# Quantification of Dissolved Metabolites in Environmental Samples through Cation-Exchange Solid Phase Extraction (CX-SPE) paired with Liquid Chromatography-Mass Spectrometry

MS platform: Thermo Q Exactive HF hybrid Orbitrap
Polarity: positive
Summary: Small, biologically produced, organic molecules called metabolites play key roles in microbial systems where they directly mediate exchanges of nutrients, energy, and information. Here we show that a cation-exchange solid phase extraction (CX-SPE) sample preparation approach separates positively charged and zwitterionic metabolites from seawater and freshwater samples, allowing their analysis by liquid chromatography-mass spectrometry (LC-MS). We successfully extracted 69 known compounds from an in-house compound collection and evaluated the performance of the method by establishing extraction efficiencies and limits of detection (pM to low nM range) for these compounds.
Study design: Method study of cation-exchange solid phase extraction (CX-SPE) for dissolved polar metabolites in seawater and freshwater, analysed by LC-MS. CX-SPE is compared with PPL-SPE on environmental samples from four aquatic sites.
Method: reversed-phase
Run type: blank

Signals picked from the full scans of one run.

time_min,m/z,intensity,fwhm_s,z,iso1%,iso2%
1.37,218.048,1.9e5,2,-,-,-
1.37,336.181,1.8e5,3,-,-,-
1.37,244.986,1.7e5,4,-,-,-
1.37,252.144,1.4e5,3,-,-,-
1.37,435.089,1.3e5,2,-,-,-
1.37,340.965,1.2e5,3,-,-,-
1.37,493.078,1.2e5,2,-,-,-
1.37,480.010,1.1e5,2,-,-,-
1.37,394.989,1.1e5,4,-,-,-
1.37,353.997,1.0e5,3,-,-,-
1.37,344.011,9.9e4,3,-,-,-
1.37,160.097,8.8e4,4,-,-,-
1.37,452.116,8.7e4,2,-,-,-
1.37,298.006,4.2e5,3,-,-,-
1.37,116.017,3.4e5,3,-,-,-
1.37,367.027,2.8e5,3,-,-,-
1.37,183.102,2.7e5,3,-,-,-
1.37,305.044,1.9e5,3,-,-,-
1.37,378.021,1.5e5,3,-,-,-
1.37,330.022,1.4e5,3,-,-,-
1.37,222.489,1.0e5,13,-,-,-
1.37,346.071,9.9e4,2,-,-,-
1.37,235.075,9.8e4,2,-,-,-
1.38,224.128,5.2e5,5,1,11,-
1.38,316.017,3.3e5,3,-,-,-
1.38,432.042,1.9e5,4,-,-,-
1.38,145.016,1.7e5,3,-,-,-
1.38,139.075,1.6e5,4,-,-,-
1.38,164.071,1.2e5,3,-,-,-
1.38,294.170,1.0e5,27,-,-,-
1.38,326.218,1.0e5,4,-,-,-
1.38,111.068,9.9e4,4,-,-,-
1.38,109.089,1.7e5,4,-,-,-
1.38,253.064,1.2e5,3,-,-,-
1.38,256.191,1.1e5,3,-,-,-
1.38,127.089,1.0e5,4,-,-,-
1.38,135.055,9.7e4,3,-,-,-
1.39,97.040,2.3e5,3,-,-,-
1.39,99.014,1.0e5,6,-,-,-
1.39,229.072,8.3e4,188,-,-,-
1.39,200.165,4.4e5,8,1,11,-
1.39,148.073,1.6e5,4,-,-,-
1.40,113.060,3.4e5,5,-,-,-
1.40,101.060,2.0e5,3,-,-,-
1.40,143.070,1.0e5,4,-,-,-
1.41,228.160,3.2e5,11,-,-,-
1.41,112.076,3.2e5,3,-,-,-
1.41,270.170,1.5e5,8,-,-,-
1.41,179.107,1.5e5,3,-,-,-
1.41,226.039,1.2e5,3,-,-,-
1.41,109.065,1.2e5,10,-,-,-
1.41,134.036,1.0e5,3,-,-,-
1.41,222.491,8.7e4,5,-,-,-
1.41,186.113,3.1e5,3,-,-,-
1.41,121.101,2.3e5,3,-,-,-
1.41,110.522,1.3e5,3,-,-,-
1.41,137.060,1.1e5,4,-,-,-
1.41,149.060,9.6e4,8,-,-,-
1.41,197.941,9.0e4,3,-,-,-
1.42,274.122,1.8e5,126,-,-,-
1.42,195.113,1.8e5,4,-,-,-
1.42,127.039,1.6e5,3,-,-,-
1.42,316.053,1.3e5,125,-,-,-
1.42,168.102,1.2e5,4,-,-,-
1.42,129.055,1.1e5,4,-,-,-
1.42,219.113,9.3e4,3,-,-,-
1.42,446.058,8.9e4,3,-,-,-
1.42,185.559,8.4e4,4,-,-,-
1.43,138.055,2.0e5,4,-,-,-
1.43,173.081,1.1e5,3,-,-,-
1.43,391.038,1.1e5,3,-,-,-
1.43,410.000,1.1e5,3,-,-,-
1.44,239.175,3.3e5,3,-,-,-
1.44,294.207,2.2e5,4,-,-,-
1.44,155.045,1.7e5,3,-,-,-
1.44,179.082,1.5e5,2,-,-,-
1.44,350.012,1.4e5,3,-,-,-
1.44,183.988,8.5e4,3,-,-,-
1.45,141.037,3.6e5,5,-,-,-
1.45,227.074,1.6e5,3,-,-,-
1.45,160.133,1.5e5,3,-,-,-
1.45,99.014,9.7e4,4,-,-,-
1.45,224.092,9.2e4,8,-,-,-
1.45,236.128,5.0e5,4,1,14,-
1.45,244.100,4.2e5,3,1,14,-
1.45,162.128,1.7e5,3,-,-,-
1.46,213.925,1.1e5,23,-,-,-
1.46,125.060,4.7e5,3,-,-,-
1.46,124.076,2.2e5,6,-,-,-
1.46,217.126,1.7e5,6,-,-,-
1.46,154.050,8.6e4,13,-,-,-
1.46,225.094,8.5e4,4,-,-,-
1.46,181.170,8.2e4,3,-,-,-
1.48,226.180,2.4e5,4,-,-,-
1.48,264.160,2.7e5,4,-,-,-
1.48,202.086,2.7e5,3,-,-,-
1.48,110.522,1.2e5,1,-,-,-
1.48,99.014,1.0e5,2,-,-,-
1.48,136.076,1.0e5,10,-,-,-
1.48,233.967,8.4e4,90,-,-,-
1.49,144.102,3.0e5,4,-,-,-
1.49,214.180,1.6e5,12,-,-,-
1.49,155.118,1.6e5,3,-,-,-
1.50,318.170,9.1e4,6,-,-,-
1.51,155.053,5.2e5,5,-,-,-
1.51,227.110,2.7e5,11,-,-,-
1.51,298.042,1.0e5,124,-,-,-
1.51,127.050,8.7e4,4,-,-,-
1.51,219.105,4.5e5,3,1,11,-
1.51,173.137,3.7e5,3,-,-,-
1.51,264.163,1.7e5,2,-,-,-
1.51,110.522,1.6e5,2,-,-,-
1.52,152.071,3.4e5,3,-,-,-
1.52,282.207,1.8e5,5,-,-,-
1.52,201.095,1.4e5,3,-,-,-
1.52,194.154,1.3e5,3,-,-,-
1.52,169.050,1.0e5,3,-,-,-
1.52,239.110,8.8e4,3,-,-,-
1.53,284.186,2.1e5,4,-,-,-
1.53,148.039,2.1e5,4,-,-,-
1.53,176.034,1.5e5,3,-,-,-
1.53,179.128,1.5e5,3,-,-,-
1.53,183.988,8.1e4,3,-,-,-
1.54,154.086,2.6e5,4,-,-,-
1.54,168.138,3.2e5,5,1,11,-
1.54,226.144,2.7e5,4,1,15,-
1.55,141.066,1.1e5,3,-,-,-
1.55,257.121,9.7e4,3,-,-,-
1.55,160.097,8.3e4,3,-,-,-
1.56,250.144,3.2e5,7,1,14,-
1.56,210.113,4.2e5,4,1,11,-
1.56,183.149,1.9e5,3,-,-,-
1.56,255.170,1.1e5,3,-,-,-
1.56,180.990,1.1e5,169,-,-,-
1.56,129.102,9.4e4,4,-,-,-
1.56,171.102,8.6e4,3,-,-,-
1.58,194.175,3.2e5,4,-,-,-
1.58,240.123,1.4e5,5,-,-,-
1.58,110.522,1.4e5,2,-,-,-
1.58,117.091,8.5e4,3,-,-,-
1.58,149.117,4.4e5,4,-,-,-
1.58,171.099,3.9e5,5,-,-,-
1.58,141.091,3.0e5,4,-,-,-
1.58,113.096,2.3e5,3,-,-,-
1.58,280.191,1.7e5,4,1,24,-
1.58,99.014,9.2e4,3,-,-,-
1.58,173.129,8.8e4,2,-,-,-
1.58,131.107,8.7e4,4,-,-,-
1.60,167.107,1.9e5,19,-,-,-
1.60,185.117,8.4e4,16,-,-,-
1.60,149.940,1.3e5,152,-,-,-
1.60,185.038,1.1e5,3,-,-,-
1.61,296.149,3.5e5,5,-,-,-
1.61,248.186,1.5e5,9,-,-,-
1.61,292.154,1.3e5,6,-,-,-
1.62,246.183,2.1e5,3,-,-,-
1.62,250.180,1.3e5,3,-,-,-
1.62,131.930,8.3e4,130,-,-,-
1.62,167.045,3.2e5,3,-,-,-
1.62,196.133,2.6e5,10,-,-,-
1.62,227.175,1.4e5,3,-,-,-
1.62,99.014,1.1e5,3,-,-,-
1.62,96.081,1.0e5,4,-,-,-
1.62,171.065,8.3e4,13,-,-,-
1.63,201.095,3.1e5,3,-,-,-
1.63,238.180,2.5e5,7,-,-,-
1.63,241.101,1.2e5,4,-,-,-
1.63,184.540,1.6e5,47,-,-,-
1.63,191.074,8.9e4,3,-,-,-
1.64,216.096,3.5e5,144,-,-,-
1.64,136.073,2.3e5,3,-,-,-
1.64,161.065,1.5e5,3,-,-,-
1.64,160.133,1.1e5,3,-,-,-
1.64,156.102,2.1e5,8,-,-,-
1.64,159.149,1.5e5,3,-,-,-
1.65,288.160,2.8e5,3,1,22,-
1.65,261.152,1.4e5,4,-,-,-
1.65,321.131,1.1e5,3,-,-,-
1.65,222.149,5.6e5,3,1,13,-
1.65,218.139,1.6e5,4,-,-,-
1.65,194.154,1.1e5,5,-,-,-
1.65,236.092,9.2e4,3,-,-,-
1.65,259.120,8.1e4,4,-,-,-
1.66,139.982,1.6e5,190,-,-,-
1.66,125.071,1.0e5,5,-,-,-
1.66,444.042,8.2e4,4,-,-,-
1.67,351.033,3.2e5,4,-,-,-
1.67,392.059,2.5e5,4,-,-,-
1.67,367.005,1.2e5,4,-,-,-
1.67,278.175,9.7e4,11,-,-,-
1.67,292.191,8.4e4,5,-,-,-
1.68,314.181,3.6e5,3,1,17,-
1.68,369.043,1.3e5,4,-,-,-
1.68,110.522,1.3e5,1,-,-,-
1.68,342.213,1.2e5,3,-,-,-
1.68,297.154,1.2e5,4,-,-,-
1.68,176.144,8.4e4,5,-,-,-
1.68,213.052,8.1e4,3,-,-,-
1.69,115.076,2.5e5,5,-,-,-
1.69,282.207,2.0e5,7,-,-,-
